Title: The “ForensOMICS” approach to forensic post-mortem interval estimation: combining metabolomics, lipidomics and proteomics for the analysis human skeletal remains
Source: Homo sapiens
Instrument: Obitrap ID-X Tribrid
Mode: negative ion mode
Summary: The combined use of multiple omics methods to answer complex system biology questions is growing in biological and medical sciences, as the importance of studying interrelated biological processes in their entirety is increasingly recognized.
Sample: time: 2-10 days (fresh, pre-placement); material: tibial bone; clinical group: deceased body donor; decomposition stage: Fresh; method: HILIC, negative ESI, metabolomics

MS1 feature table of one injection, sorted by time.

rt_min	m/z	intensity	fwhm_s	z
9.82	515.895	3.5e4	16	-
9.82	566.833	3.3e4	13	-
9.82	715.413	3.0e4	13	-
9.82	943.721	1.0e5	11	1
9.82	442.892	6.5e4	13	-
9.82	909.735	5.9e4	8	-
9.82	1048.767	3.9e4	17	-
9.82	825.584	3.5e4	9	-
9.83	1002.764	1.3e5	51	-
9.83	724.644	5.7e4	4	1
9.83	640.837	3.6e4	10	-
9.83	735.543	3.0e4	17	-
9.84	979.720	1.2e5	20	-
9.84	840.563	8.8e4	78	-
9.84	654.602	6.8e4	4	-
9.84	992.658	5.0e4	5	1
9.84	718.853	4.6e4	14	-
9.84	920.597	3.3e4	14	-
9.84	884.601	3.1e4	14	-
9.84	790.598	3.1e4	3	-
9.85	690.602	6.0e4	5	1
9.85	940.794	5.2e4	6	1
9.85	810.601	3.1e4	3	-
9.86	705.595	8.9e4	3	-
9.86	736.643	6.1e4	6	-
9.87	786.626	1.5e5	5	1
9.87	828.592	1.5e5	5	1
9.87	750.575	1.3e5	5	1
9.87	726.538	1.0e5	4	1
9.87	687.491	9.7e4	5	-
9.87	818.561	5.0e4	3	-
9.87	692.388	4.9e4	5	-
9.87	800.643	3.8e4	4	-
9.88	758.595	1.1e5	5	1
9.88	697.800	9.2e4	6	-
9.88	688.484	4.7e4	5	-
9.88	744.582	4.1e4	6	-
9.88	804.598	3.8e4	7	-
9.89	520.908	9.3e4	15	-
9.89	664.588	4.3e4	5	-
9.89	638.832	4.2e4	14	-
9.89	690.391	3.1e4	14	-
9.89	1104.795	3.1e4	18	-
9.90	640.578	1.2e5	5	1
9.91	728.638	9.8e4	6	-
9.91	832.666	5.5e4	6	-
9.91	424.909	4.7e4	44	-
9.91	869.662	4.3e4	6	-
9.91	778.590	3.5e4	17	-
9.91	792.547	3.4e4	2	-
9.91	601.377	3.0e4	32	-
9.92	796.559	1.3e5	5	1
9.92	802.580	1.0e5	9	-
9.92	880.696	7.2e4	7	-
9.92	700.522	5.1e4	5	1
9.92	679.579	4.2e4	5	1
9.92	708.606	4.1e4	5	-
9.92	662.755	3.7e4	3	-
9.93	732.579	7.3e4	5	-
9.93	724.560	6.4e4	4	1
9.93	671.494	6.4e4	3	-
9.94	729.643	3.6e4	4	-
9.95	620.595	1.4e5	6	1
9.95	941.694	4.4e4	7	1
9.95	914.780	3.7e4	7	-
9.95	910.739	2.9e4	6	-
9.96	720.639	3.2e4	8	-
9.96	842.564	3.2e4	8	-
9.97	1103.790	4.6e4	15	-
9.98	1006.737	5.8e4	13	-
9.99	908.717	6.9e4	14	-
10.00	735.544	3.2e4	10	-
10.01	967.778	6.8e4	12	-
10.01	1045.699	5.9e4	15	1
10.01	1015.693	4.8e4	7	-
10.01	406.305	3.5e4	16	-
10.01	561.302	3.3e4	2	-
10.01	1192.923	3.3e4	5	-
10.01	441.890	2.9e4	22	-
10.02	1030.794	3.5e4	21	-
10.04	995.799	1.2e5	11	1
10.04	968.782	4.1e4	9	-
10.04	1022.818	3.7e4	13	-
10.05	768.670	3.3e4	6	-
10.06	1025.723	5.4e4	8	1
10.06	957.622	4.4e4	3	-
10.06	1087.799	3.1e4	7	1
10.07	708.640	9.2e4	10	-
10.07	769.672	3.7e4	2	-
10.07	957.829	3.3e4	3	-
10.08	684.603	1.0e5	4	-
10.08	1005.733	6.0e4	19	-
10.08	957.851	4.5e4	8	1
10.08	1062.826	3.7e4	4	-
10.08	686.605	3.5e4	7	1
10.08	1023.805	3.2e4	13	-
10.08	1002.651	3.2e4	4	-
10.08	832.649	3.2e4	4	-
10.09	1007.751	1.3e5	13	-
10.09	377.299	3.1e4	31	-
10.12	738.659	1.0e5	6	1
10.12	951.716	4.9e4	4	-
10.13	658.589	9.5e4	5	1
10.13	685.607	5.3e4	7	-
10.13	390.872	3.0e4	11	-
10.14	690.638	6.2e4	5	1
10.14	637.322	3.3e4	28	-
10.14	696.604	9.2e4	5	-
10.14	723.624	3.2e4	11	-
10.15	915.726	8.6e4	12	1
10.15	702.614	6.1e4	5	1
10.15	909.687	3.7e4	14	-
10.16	981.790	4.5e4	9	1
10.16	1007.808	3.4e4	9	-
10.16	878.556	3.4e4	26	-
10.17	742.654	4.7e4	5	1
10.17	894.710	3.0e4	3	-
10.18	935.706	3.4e4	5	-
10.19	746.595	3.2e4	6	-
10.20	634.610	7.1e4	5	1
10.20	774.624	5.4e4	7	1
10.20	816.592	4.3e4	5	-
10.20	716.536	4.3e4	5	-
10.21	946.740	1.4e5	11	-
10.21	719.628	8.7e4	5	1
10.21	700.600	8.1e4	5	1
10.21	810.575	5.7e4	5	1
10.21	502.857	3.7e4	5	-
10.21	394.890	3.2e4	21	-
10.21	693.594	3.1e4	2	-
10.22	714.538	3.4e4	5	-
10.22	738.576	3.1e4	5	-
10.23	803.599	6.8e4	6	1
10.24	520.908	8.2e4	17	-
10.24	650.866	7.2e4	14	-
10.24	510.879	5.0e4	15	-
10.24	881.704	3.8e4	9	-
10.25	953.760	1.1e5	7	1
10.25	757.461	7.2e4	5	1
10.25	640.837	4.7e4	9	-
10.25	943.746	4.2e4	13	-
10.25	936.709	3.3e4	10	-
10.25	993.753	3.3e4	8	1
10.25	937.708	3.2e4	10	1
10.25	438.872	3.1e4	18	-
10.26	498.846	3.9e4	17	-
10.26	506.860	3.4e4	10	-
10.26	650.367	3.2e4	26	-
10.27	436.875	9.3e4	15	-
10.27	374.905	6.8e4	18	-
10.27	492.897	3.3e4	42	-
10.28	712.836	4.3e4	11	-
10.28	634.820	3.3e4	13	-
10.28	706.818	3.0e4	10	-
10.29	971.753	4.1e4	14	-
10.29	718.853	3.6e4	11	-
10.30	644.849	9.3e4	13	-
10.30	504.863	8.4e4	14	-
10.30	566.833	4.5e4	13	-
10.31	369.239	1.1e5	26	1
10.31	442.892	6.7e4	18	-
10.31	572.850	5.7e4	14	-
10.31	588.895	5.5e4	13	-
10.32	411.269	3.1e4	29	-
10.33	897.692	1.3e5	12	1
10.33	938.770	5.7e4	15	1
10.33	782.685	5.5e4	5	1
10.33	439.282	3.5e4	15	-
10.34	964.785	5.8e4	18	-
10.34	489.285	3.8e4	8	-
10.34	972.754	3.2e4	12	-
10.35	927.714	5.1e4	10	-
10.39	704.654	1.2e5	5	1
10.39	1046.701	2.9e4	14	-
10.40	1037.819	1.2e5	14	1
10.40	847.667	5.8e4	17	1
10.40	895.579	5.4e4	25	-
10.40	981.673	4.7e4	8	1
10.40	752.675	3.9e4	6	-
10.40	884.601	3.5e4	8	-
10.40	1120.885	3.5e4	14	-
10.40	737.640	3.2e4	3	-
10.40	735.542	3.2e4	16	-
10.41	865.586	1.3e5	76	1
10.41	979.672	1.1e5	11	-
10.41	1101.872	1.1e5	11	1
10.41	710.620	9.9e4	4	-
10.41	359.261	7.3e4	8	1
10.41	416.282	7.2e4	16	-
10.41	798.508	6.6e4	31	1
10.41	995.808	3.8e4	10	-
10.41	1063.833	3.1e4	21	-
10.41	601.376	3.0e4	9	-
10.41	377.243	2.9e4	28	-
10.42	975.743	1.3e5	13	-
10.42	726.659	9.8e4	4	1
10.42	1060.828	9.8e4	7	-
10.42	937.764	9.5e4	17	-
10.42	719.566	8.1e4	14	-
10.42	823.540	7.0e4	31	1
